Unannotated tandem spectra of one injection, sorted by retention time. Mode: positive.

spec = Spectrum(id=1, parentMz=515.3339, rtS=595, mz=[469.314,254.137,304.984,512.505,190.899,263.148,197.152,218.128,513.453,381.332,470.325,513.384,327.873,444.815,512.266,487.081,512.446,376.151,489.795,298.129], I=[100,59,55,53,50,43,41,40,40,38,38,38,36,34,34,33,33,31,31,28])

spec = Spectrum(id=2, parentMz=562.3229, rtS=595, mz=[559.384,560.396,562.324,282.279,559.214,299.314,515.321,310.307,479.315,560.506,272.983,457.270,559.526,226.954,517.013,282.245,327.345,505.336,157.120,301.156,394.203,450.423,146.093,285.138,559.870,126.098,175.130,552.291,262.249,546.881,225.113,528.532,184.172,393.208,410.221,265.247], I=[100,46,45,37,15,14,13,12,10,10,9,9,9,7,7,7,7,7,7,7,7,7,7,7,7,6,6,6,6,6,5,5,5,5,5,5])

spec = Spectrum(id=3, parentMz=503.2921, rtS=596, mz=[501.344,457.268,501.306,190.912,399.246,422.959,313.101,501.246,353.217,458.276,334.983,440.054,500.405,153.045,236.133,354.229,201.124,357.181], I=[100,81,79,75,64,58,57,53,49,47,43,43,42,40,40,40,34,34])

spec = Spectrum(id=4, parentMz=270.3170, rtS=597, mz=[270.321,85.104,208.108,213.100], I=[100,21,10,8])

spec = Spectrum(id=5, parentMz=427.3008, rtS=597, mz=[427.305,425.450,90.977,425.294,424.452,381.395,171.134,261.108,362.826,137.132,232.090,384.260,341.112,384.005,311.286,201.130,380.387], I=[100,22,14,9,8,7,7,6,5,5,5,5,5,4,3,3,3])

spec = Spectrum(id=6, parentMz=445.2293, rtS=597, mz=[443.294,443.330,399.237,208.919,161.135,239.184,299.205,443.396,223.093,341.187,216.904,350.133,424.213,400.245,426.329], I=[100,53,36,31,28,23,22,20,18,18,17,17,16,14,14])

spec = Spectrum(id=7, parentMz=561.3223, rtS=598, mz=[559.385,561.326,515.309,282.276,264.266,516.312,559.518,309.335,105.891,227.207,193.151,117.089,327.340,175.135,479.346,396.876,558.418,558.557,265.269,552.984], I=[100,96,14,12,9,8,8,7,6,6,6,6,5,5,5,5,4,4,4,4])

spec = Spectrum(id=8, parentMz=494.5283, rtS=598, mz=[494.533,158.964,203.122,347.256,492.583,285.304,245.183,219.059,428.251,98.962,200.874,491.764,492.394,283.180,460.236,492.970,491.341,87.040,111.044,211.092,230.245,247.813,363.172,474.266,119.081,98.983,457.346,427.979,444.797,340.275], I=[100,10,8,8,7,7,7,7,7,6,6,6,6,6,6,6,6,5,5,5,5,5,5,5,4,4,4,4,4,4])

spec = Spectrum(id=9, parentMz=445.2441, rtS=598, mz=[445.241,443.298,399.233,348.269,443.347,199.959,283.152,325.237,399.171,177.114,82.946,219.160,226.116,443.189], I=[100,12,8,7,6,5,5,4,4,3,3,3,3,3])

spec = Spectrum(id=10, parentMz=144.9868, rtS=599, mz=[121.967,131.961,123.969], I=[100,10,4])

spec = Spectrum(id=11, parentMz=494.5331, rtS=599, mz=[494.531,98.986,492.551,158.954,144.140,319.218,202.127,437.224,270.281,123.119,135.116,492.406,127.039,266.960,433.241,454.970,351.980,285.816,478.284,186.187], I=[100,12,10,6,6,6,6,6,5,5,5,5,4,4,4,4,4,4,4,4])

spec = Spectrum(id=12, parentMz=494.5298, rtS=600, mz=[494.533,240.281,98.983,492.533,149.127,218.146,288.792,449.539,195.082,491.350,87.043,135.107,119.085,203.125,426.803,202.107,242.223,181.164,492.287,137.058,394.330,284.297,326.881,242.263,308.173,430.381,437.206,438.303,491.295,492.869,269.288,370.232,439.830], I=[100,11,7,7,6,6,6,6,6,6,5,5,5,5,5,5,5,5,5,5,5,4,4,4,4,4,4,4,4,4,4,3,3])

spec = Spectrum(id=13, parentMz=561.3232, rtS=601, mz=[559.378,561.327,559.522,515.320,310.317,457.286,282.275,327.340,200.118,263.172,288.917,287.007,311.301,559.132,411.263,241.050,458.283,533.499,185.136,226.953], I=[100,98,39,17,14,11,10,8,7,6,6,6,6,5,5,5,4,4,4,4])

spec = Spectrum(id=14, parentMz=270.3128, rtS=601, mz=[270.315,228.260,251.103,206.113], I=[100,8,8,6])

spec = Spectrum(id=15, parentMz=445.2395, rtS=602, mz=[445.243,443.299,443.328,341.200,399.232,415.254,111.083,383.273,399.155,439.315,206.071,115.963,187.151,363.297,274.923], I=[100,33,22,8,6,6,6,5,5,4,4,4,4,4,3])

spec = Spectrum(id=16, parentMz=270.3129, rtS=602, mz=[270.316,99.045,238.966,142.166], I=[100,9,8,4])

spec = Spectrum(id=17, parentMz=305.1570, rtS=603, mz=[305.159,213.237,273.039,234.991,303.207,158.961,130.067,265.269], I=[100,11,8,8,7,7,6,5])

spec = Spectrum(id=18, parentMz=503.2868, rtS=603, mz=[503.283,501.341,501.377,457.272,458.290,501.467,353.159,399.229,501.004,198.018,345.144,280.845,413.979,478.824,458.348,500.489,291.217,338.839,419.979,312.291,311.186,433.000,437.178,459.360,460.931,434.985,465.012,501.300], I=[100,17,15,14,8,6,5,5,5,5,5,5,5,5,4,4,4,4,4,4,4,4,4,4,4,4,3,3])

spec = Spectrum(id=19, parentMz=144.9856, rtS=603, mz=[121.966,144.982,131.960], I=[100,36,12])

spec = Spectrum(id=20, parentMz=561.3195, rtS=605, mz=[561.327,559.379,559.511,282.282,310.305,327.337,558.488,559.438,457.881,245.140,558.411,84.079,457.278,225.063,437.195,498.989,278.112,411.263,495.261,559.181,557.511,559.597,231.086,297.028,167.111], I=[100,96,14,10,10,9,8,7,6,6,6,6,5,5,5,5,5,5,5,5,4,4,4,4,4])

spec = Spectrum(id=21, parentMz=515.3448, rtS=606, mz=[513.257,161.116,513.371,513.521,135.118,355.185,285.268,206.034,321.176,361.003,343.225,395.320,215.088,512.489,427.250,513.334,233.977,513.430,446.983,456.947], I=[100,94,89,86,83,83,78,69,64,61,58,58,56,56,53,53,50,47,44,44])

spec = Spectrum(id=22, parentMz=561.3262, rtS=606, mz=[559.384,561.323,559.525,515.317,457.285,503.258,310.312,355.250], I=[100,66,18,10,5,5,4,4])

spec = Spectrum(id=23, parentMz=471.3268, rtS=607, mz=[471.331,427.273,268.998,91.008,293.139,306.095,80.936,413.083,468.543,132.989,469.301,406.339,303.118,381.800,469.359,426.324,331.081,336.796,468.987,469.212,408.242], I=[100,14,9,8,8,8,8,7,7,7,7,6,6,6,6,5,5,5,5,4,4])

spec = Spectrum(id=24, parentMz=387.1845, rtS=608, mz=[385.255,341.191,283.158,177.115,90.976,283.111,385.354,371.234,382.153], I=[100,31,17,15,14,12,12,11,9])

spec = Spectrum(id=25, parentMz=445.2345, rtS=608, mz=[445.240,443.294,443.335,399.233,443.260,417.737,137.129,236.044,385.201,400.239,428.962,165.050,322.978,255.154,304.276,342.196,364.163], I=[100,24,21,9,8,6,6,5,5,5,5,5,5,4,4,4,4])

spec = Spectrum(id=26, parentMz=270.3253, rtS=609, mz=[113.130,203.026,83.086,89.058,210.227], I=[100,100,79,71,68])

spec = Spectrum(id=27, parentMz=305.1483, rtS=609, mz=[303.145,246.125,303.216,303.178,134.094,285.140,121.030], I=[100,48,42,38,29,25,23])

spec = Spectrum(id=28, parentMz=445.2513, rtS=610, mz=[443.322,399.235,107.961,183.063,177.113,118.092,117.957,401.004,228.199,341.184,399.791,443.251,427.227,397.186,390.482,406.399,443.210], I=[100,90,39,33,29,26,25,25,22,20,20,20,19,18,17,17,16])

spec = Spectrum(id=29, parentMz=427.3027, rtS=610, mz=[427.302,90.978,120.989,198.141,320.299,425.502,145.051,371.029,80.948,302.283,425.288,233.037,425.242,425.203], I=[100,11,9,7,6,6,6,6,5,4,4,4,4,4])

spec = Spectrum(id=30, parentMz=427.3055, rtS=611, mz=[427.305,90.978,405.135,425.289,369.192,87.044,258.888,191.178,383.290,255.088,425.255,190.904], I=[100,10,6,6,5,5,5,5,5,4,4,3])

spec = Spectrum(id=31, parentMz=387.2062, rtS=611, mz=[385.247,341.195,283.135,169.083,339.155,181.019,256.000], I=[100,64,26,24,21,18,14])

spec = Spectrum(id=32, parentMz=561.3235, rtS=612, mz=[559.380,561.324,515.318,559.520,183.063,310.311,479.327,225.943,88.047,458.284,559.042], I=[100,87,25,22,6,5,5,5,4,4,4])

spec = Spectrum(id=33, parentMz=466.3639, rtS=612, mz=[133.087,240.158,462.675,107.963,279.924,132.985,464.499,407.119,464.209,239.153,347.177,366.197,437.236,356.981,407.239], I=[100,44,44,40,37,35,35,32,32,29,29,29,27,26,26])

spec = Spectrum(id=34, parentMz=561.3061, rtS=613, mz=[559.375,559.518,457.272,558.465,516.318,90.979,559.761,326.882,542.403,391.018,130.081,244.080,282.253,307.271,425.191], I=[100,35,10,7,6,6,5,5,5,5,4,4,4,4,4])

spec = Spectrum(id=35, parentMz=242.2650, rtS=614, mz=[85.101,238.885,186.154,201.072,102.942,219.981,90.973], I=[100,20,13,13,13,10,9])

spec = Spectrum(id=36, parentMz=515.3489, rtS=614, mz=[515.355,469.309,256.263,513.412,513.339,209.074,512.384,513.306,427.236,182.052,98.982,467.373,287.830,429.326,489.811,274.780,468.957,471.003,512.494], I=[100,11,10,9,8,7,6,6,5,5,4,4,4,4,4,3,3,3,3])

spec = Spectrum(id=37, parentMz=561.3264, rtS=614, mz=[561.321,559.380,559.515,310.306,226.122,515.323,559.475,518.976,473.027,187.151,184.110,400.989,493.231,528.546], I=[100,74,29,8,5,4,4,4,4,3,3,3,3,3])

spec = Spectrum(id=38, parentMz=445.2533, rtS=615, mz=[443.318,399.240,107.965,216.923,162.093,150.930,371.226,426.309,341.190,283.141,158.962,278.967,357.195,133.082,399.203,235.968], I=[100,60,45,45,35,28,28,28,27,23,21,20,20,19,19,18])

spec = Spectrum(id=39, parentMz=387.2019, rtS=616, mz=[387.200,385.256,341.191,385.295,233.970,342.205,177.167,216.923,163.005,110.104,342.172], I=[100,21,17,9,9,8,6,4,4,4,4])

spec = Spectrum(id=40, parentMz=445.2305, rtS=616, mz=[399.233,443.334,427.352,443.296,357.196,442.728,443.258,191.177,318.000,426.984,425.304,402.862,430.001,112.119,378.298], I=[100,62,51,50,36,34,32,30,26,25,23,22,21,20,18])

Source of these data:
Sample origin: Homo sapiens
MS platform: maXis impact HD
Run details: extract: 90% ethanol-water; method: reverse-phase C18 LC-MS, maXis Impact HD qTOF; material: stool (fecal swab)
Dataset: American Gut Phase 1 - Metabolomics
Keywords: human, stool, fecal, metabolome
